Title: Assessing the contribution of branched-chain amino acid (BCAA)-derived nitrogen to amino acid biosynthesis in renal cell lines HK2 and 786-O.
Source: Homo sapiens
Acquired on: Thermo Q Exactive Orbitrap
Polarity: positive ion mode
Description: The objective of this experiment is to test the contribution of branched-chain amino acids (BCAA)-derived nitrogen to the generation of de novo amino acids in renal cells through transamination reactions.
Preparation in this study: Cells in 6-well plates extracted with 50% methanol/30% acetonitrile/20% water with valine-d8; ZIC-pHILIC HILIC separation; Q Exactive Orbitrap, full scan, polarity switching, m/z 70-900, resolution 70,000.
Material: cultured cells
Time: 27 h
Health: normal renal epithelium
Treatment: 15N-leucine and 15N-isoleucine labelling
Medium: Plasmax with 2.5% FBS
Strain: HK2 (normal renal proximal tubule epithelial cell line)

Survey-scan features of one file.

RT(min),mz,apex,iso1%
6.94,123.084,1.0e5,-
6.96,716.022,6.7e5,-
6.98,718.019,6.9e5,-
6.98,98.984,4.4e5,-
6.98,88.075,3.2e5,-
6.98,79.673,1.8e5,-
6.98,89.059,1.4e5,-
6.98,526.554,1.4e5,-
6.98,336.310,1.3e5,-
6.98,312.546,1.2e5,-
7.00,556.053,5.5e5,37
7.00,473.552,1.8e5,41
7.00,449.046,1.6e5,-
7.00,666.052,1.5e5,-
7.00,79.671,1.3e5,-
7.02,393.049,1.3e6,-
7.02,656.067,5.5e5,-
7.02,500.053,3.0e5,-
7.02,417.554,2.5e5,-
7.02,549.062,2.4e5,-
7.02,345.001,2.2e5,-
7.02,420.549,2.1e5,-
7.02,162.067,1.2e5,-
7.04,179.040,8.8e5,-
7.04,343.004,2.6e5,-
7.04,207.158,1.6e5,-
7.04,232.043,1.6e5,-
7.04,89.071,1.4e5,-
7.04,553.556,1.4e5,-
7.04,392.050,1.4e5,-
7.06,102.091,1.1e6,-
7.06,551.060,1.1e6,-
7.06,283.049,8.9e5,-
7.06,79.007,3.1e5,-
7.06,163.122,2.5e5,-
7.06,548.063,2.0e5,-
7.06,78.785,1.9e5,-
7.08,495.061,1.2e6,-
7.08,658.064,9.5e5,-
7.08,287.043,8.0e5,-
7.08,720.016,5.9e5,-
7.08,505.046,5.7e5,-
7.08,606.059,5.2e5,-
7.08,608.056,4.0e5,-
7.08,79.229,3.8e5,-
7.08,79.451,3.2e5,-
7.08,344.041,2.9e5,-
7.08,556.439,1.7e5,-
7.10,450.046,8.9e5,-
7.10,662.058,8.2e5,-
7.10,395.046,6.7e5,-
7.10,603.064,6.7e5,38
7.10,722.013,4.4e5,-
7.10,445.053,3.9e5,-
7.10,447.050,3.1e5,-
7.10,337.050,1.9e5,-
7.13,442.058,1.2e6,-
7.13,342.043,1.2e6,-
7.13,177.043,9.9e5,-
7.13,181.037,4.2e5,-
7.13,452.043,3.7e5,-
7.13,98.984,3.6e5,-
7.13,472.554,3.1e5,-
7.13,419.550,2.9e5,-
7.15,553.057,1.2e6,-
7.15,607.059,1.1e6,-
7.15,389.055,6.5e5,-
7.15,664.055,3.9e5,-
7.15,611.052,3.8e5,-
7.15,289.040,3.4e5,-
7.15,418.552,3.3e5,-
7.15,339.047,2.9e5,-
7.15,79.449,2.7e5,-
7.15,79.005,2.5e5,-
7.15,471.555,2.3e5,-
7.15,654.070,1.8e5,-
7.15,78.784,1.5e5,-
7.15,558.049,1.1e5,-
7.17,554.055,1.3e6,50
7.17,605.062,1.2e6,-
7.17,162.166,1.1e6,-
7.17,660.061,1.1e6,-
7.17,550.062,7.3e5,-
7.17,79.227,3.5e5,-
7.17,498.055,3.0e5,-
7.17,397.043,2.4e5,-
7.17,364.550,1.0e5,-
7.19,609.056,8.3e5,-
7.19,601.067,2.2e5,-
7.21,103.039,4.8e5,-
7.21,163.135,1.4e5,-
7.23,144.065,2.1e5,-
7.23,108.080,2.1e5,-
7.27,147.044,1.2e6,-
7.27,119.049,1.1e6,-
7.27,103.039,7.1e5,-
7.27,320.242,2.7e5,-
7.27,91.054,2.5e5,-
7.27,247.166,1.2e5,-
7.27,85.027,1.0e5,-
7.30,170.092,1.3e6,-
7.30,261.089,5.4e5,-
7.30,118.065,4.7e5,-
7.30,223.107,3.2e5,-
7.30,174.033,3.1e5,-
7.30,193.133,2.1e5,-
7.30,121.064,1.2e5,-
7.32,162.099,1.2e6,-
7.32,240.141,9.2e5,-
7.32,98.984,5.7e5,-
7.32,226.044,4.2e5,-
7.32,156.983,3.7e5,-
7.32,203.052,3.2e5,-
7.32,284.003,2.7e5,-
7.32,333.029,1.2e5,-
7.34,332.004,3.4e5,-
7.34,327.157,3.1e5,-
7.34,350.325,2.9e5,-
7.36,111.066,1.2e6,-
7.36,162.058,7.9e5,-
7.36,162.144,4.4e5,-
7.36,162.079,3.3e5,-
7.36,161.944,2.9e5,-
7.38,139.017,3.0e5,-
7.38,160.133,2.4e5,-
7.38,147.120,2.3e5,-
7.38,162.158,2.1e5,-
7.38,556.440,1.7e5,-
7.40,162.137,7.2e5,-
7.40,262.143,2.5e5,-
7.40,537.164,2.4e5,-
7.40,142.122,2.3e5,-
7.40,116.066,2.0e5,-
7.40,155.046,1.9e5,-
7.42,162.122,1.2e6,-
7.42,162.170,1.0e6,-
7.42,162.124,8.8e5,-
7.42,162.085,4.1e5,-
7.42,116.082,9.6e4,-
7.45,84.044,1.3e6,-
7.45,177.054,2.5e5,-
7.47,149.023,5.8e5,-
7.47,570.455,1.9e5,-
7.47,483.407,1.3e5,-
7.47,79.021,1.2e5,-
7.49,327.157,9.9e5,-
7.49,158.154,6.4e5,-
7.49,98.984,6.3e5,-
7.49,354.201,4.0e5,-
7.49,313.175,3.7e5,-
7.49,157.097,3.0e5,-
7.49,442.070,2.4e5,-
7.49,408.367,2.0e5,-
7.49,170.117,1.9e5,-
7.49,202.180,1.8e5,-
7.49,129.138,1.6e5,-
7.49,133.099,1.4e5,-
7.49,191.127,1.3e5,-
7.49,270.180,1.3e5,-
7.49,444.067,1.3e5,-
7.49,225.134,1.2e5,-
7.49,250.987,1.2e5,-
7.51,88.075,6.1e5,-
7.51,380.336,2.1e5,-
7.51,161.092,1.2e5,-
7.53,141.113,1.2e6,-
7.53,289.256,1.8e5,-
7.53,226.106,9.7e4,-
7.57,99.055,2.6e5,-
7.57,277.198,1.4e5,-
7.57,168.123,1.2e5,-
7.59,144.102,9.0e5,-
7.59,98.984,6.8e5,-
7.59,156.138,3.9e5,-
7.59,172.096,3.5e5,-
7.59,270.957,3.3e5,-
7.59,332.998,3.1e5,-
7.59,132.065,1.7e5,-
7.59,139.050,1.6e5,-
7.59,138.066,1.4e5,-
7.59,272.954,1.2e5,-
7.59,584.471,1.0e5,-
7.62,261.120,1.1e6,15
7.62,117.067,1.1e6,-
7.62,241.154,1.0e6,-
7.62,204.086,1.7e5,-
7.62,198.112,1.6e5,-
7.62,155.106,1.0e5,-
7.64,163.053,2.3e5,-
7.64,364.341,1.7e5,-
7.64,199.180,1.1e5,-
7.64,309.041,1.1e5,-
7.66,288.252,8.3e5,-
7.66,180.101,1.2e5,-
7.68,147.022,1.7e5,-
7.68,80.049,1.0e5,-
7.70,232.190,2.9e5,-
7.70,172.169,1.1e5,-
7.70,333.188,9.7e4,-
7.72,430.070,2.8e5,-
7.72,298.096,2.6e5,-
7.74,342.201,5.7e5,20
7.74,246.094,3.1e5,-
7.74,247.078,1.8e5,-
7.74,104.073,1.3e5,-
7.74,212.125,9.8e4,-
7.79,117.067,9.0e5,-
7.79,166.097,2.4e5,-
7.79,390.284,1.6e5,-
7.81,198.088,1.1e6,9
7.81,88.075,6.1e5,-
7.81,145.097,2.8e5,-
7.81,280.164,2.7e5,-
7.81,212.084,2.0e5,-
7.81,538.161,1.5e5,-
7.81,139.050,1.3e5,-
7.83,432.067,2.8e5,-
7.83,207.158,1.8e5,-
7.83,148.034,1.2e5,-
7.83,139.086,1.1e5,-
7.85,105.067,1.2e5,-
7.85,336.309,1.1e5,-
7.87,149.026,1.1e5,-
7.89,288.224,4.2e5,-
7.89,128.107,1.6e5,-
7.89,496.419,1.3e5,-
7.89,156.101,1.1e5,-
7.89,212.062,1.0e5,-
7.91,166.053,1.3e6,7
7.91,204.122,5.7e5,-
7.91,327.157,1.2e5,-
7.91,133.099,1.1e5,-
7.91,434.064,1.0e5,-
7.91,419.314,9.5e4,-
7.93,188.035,2.1e5,-
7.93,302.146,1.6e5,-
7.95,332.184,3.8e5,-
7.95,109.101,1.2e5,-
7.97,253.179,2.2e5,-
8.00,98.984,6.7e5,-
8.00,277.088,4.3e5,13
8.00,130.086,2.8e5,-
8.00,172.120,2.3e5,-
8.00,162.106,1.9e5,-
8.00,343.233,1.7e5,-
8.00,87.044,1.5e5,-
8.02,148.096,2.2e5,-
8.02,199.082,1.1e5,-
8.04,129.077,1.1e5,-
8.04,112.070,1.1e5,-
8.04,348.027,9.9e4,-
8.06,439.381,9.6e4,-
8.08,98.984,6.7e5,-
8.10,175.107,1.1e6,7
8.10,269.039,2.7e5,-
8.10,291.020,1.8e5,-
8.12,136.075,1.0e6,-
8.12,132.065,1.0e5,-
8.14,197.089,1.8e5,-
8.21,117.065,1.1e5,-
8.23,111.116,1.3e6,-
8.23,283.164,1.1e5,-
8.27,166.143,9.8e4,-
8.29,371.112,1.6e5,-
8.31,125.107,2.2e5,-
8.35,310.234,3.2e5,-
8.38,151.032,1.6e5,-
8.40,180.086,3.2e5,-
8.40,225.122,9.6e4,-
8.42,344.090,2.1e5,-
8.42,348.989,1.1e5,-
8.46,344.033,2.4e5,-
8.46,168.945,1.4e5,-
8.46,202.921,9.6e4,-
8.48,263.073,5.6e5,-
8.48,279.158,4.4e5,-
8.48,187.999,1.3e5,-
8.50,276.195,6.0e5,-
8.50,140.010,3.5e5,-
8.50,309.202,3.3e5,-
8.50,240.107,1.8e5,-
8.50,316.187,1.2e5,-
8.52,98.984,6.8e5,-
8.52,118.086,5.4e5,-
8.52,204.122,3.3e5,-
8.52,141.138,2.8e5,-
8.52,274.909,1.2e5,-
8.52,210.169,9.5e4,-
8.55,128.953,1.2e6,-
8.55,212.080,9.5e4,-
8.59,234.917,2.3e5,-
8.61,388.225,1.3e5,38
8.63,111.116,1.2e6,-
8.63,102.055,6.4e5,-
8.63,123.055,3.5e5,-
8.65,139.050,1.7e5,-
8.65,212.125,9.6e4,-
8.67,121.068,7.5e5,-
8.67,405.198,2.5e5,-
8.67,413.265,1.2e5,-
8.67,261.159,1.1e5,-
8.69,237.910,2.1e5,-
8.69,134.081,1.8e5,-
8.69,269.993,1.4e5,-
8.69,131.106,1.0e5,-
8.69,204.055,9.6e4,-
8.71,228.122,1.2e5,-
8.71,158.096,9.9e4,-
8.73,233.914,1.0e6,-
8.73,327.050,1.2e5,-
8.73,220.177,9.8e4,-
8.73,247.226,9.7e4,-
8.76,98.984,6.5e5,-
8.76,212.127,2.4e5,-
8.76,160.096,1.3e5,-
8.76,338.265,1.2e5,-
8.76,204.086,1.2e5,-
8.76,129.065,1.1e5,-
8.78,164.029,1.2e6,-
8.78,120.078,2.5e5,-
8.78,300.201,1.2e5,-
8.78,97.039,1.2e5,-
8.80,88.075,7.1e5,-
8.80,262.128,6.8e5,13
8.80,305.068,5.9e5,-
8.80,222.169,2.7e5,-
8.80,446.108,2.6e5,-
8.80,335.156,2.5e5,-
8.80,320.242,2.0e5,-
8.80,120.058,1.7e5,-
8.80,427.153,1.7e5,-
8.80,190.049,1.5e5,-
8.80,587.148,1.5e5,-
8.80,392.286,1.4e5,-
8.80,414.139,1.1e5,-
8.80,316.161,9.9e4,-
8.80,299.052,9.8e4,-
8.82,116.070,1.2e6,-
8.82,275.103,1.2e6,12
8.82,375.116,9.0e5,13
8.82,446.065,3.6e5,-
8.82,103.955,2.9e5,-
8.82,386.124,2.2e5,-
8.82,257.148,1.7e5,-
8.82,240.170,1.7e5,-
8.82,235.153,1.3e5,-
8.82,447.159,1.2e5,-
8.82,212.010,1.2e5,-
8.82,147.080,1.0e5,-
8.82,450.059,1.0e5,-
8.82,168.076,9.6e4,-
8.84,385.127,1.1e6,-
8.84,445.163,1.1e6,-
8.84,406.130,5.9e5,19
8.84,212.105,5.4e5,-
8.84,358.196,4.1e5,-
8.84,244.078,3.6e5,-
8.84,311.025,3.5e5,-
8.84,452.065,2.0e5,-
8.84,212.081,2.0e5,-
8.84,423.181,1.8e5,-
8.84,251.175,1.6e5,-
8.84,144.992,1.4e5,-
8.84,245.149,1.3e5,-
8.84,151.111,1.1e5,-
8.84,126.091,1.1e5,-
8.84,292.102,1.1e5,-
8.84,406.278,1.1e5,-
8.84,401.194,9.7e4,-
8.84,216.122,9.6e4,-
8.86,146.165,1.0e6,-
8.86,193.094,7.3e5,12
8.86,212.064,2.3e5,-
8.86,274.091,1.9e5,-
8.86,143.081,1.8e5,-
8.86,146.081,1.6e5,-
8.88,172.115,8.4e5,-
8.88,120.061,4.3e5,-
8.88,233.062,3.4e5,-
8.88,121.062,2.6e5,-
8.88,142.047,2.0e5,-
8.88,260.221,1.8e5,-
8.88,97.076,1.6e5,-
8.88,142.086,1.4e5,-
8.88,212.078,1.2e5,-
8.90,161.092,5.7e5,-
8.90,120.062,3.7e5,-
8.90,125.071,3.2e5,-
8.90,120.050,3.0e5,-
8.90,234.064,2.4e5,-
8.90,331.152,2.2e5,-
8.90,120.071,2.0e5,-
8.90,98.060,1.9e5,-
8.90,446.167,1.8e5,-
8.90,458.021,1.3e5,-
8.90,533.105,1.2e5,-
8.90,383.216,1.2e5,-
8.90,200.200,1.2e5,-
8.90,382.199,1.1e5,-
8.90,332.094,9.5e4,-
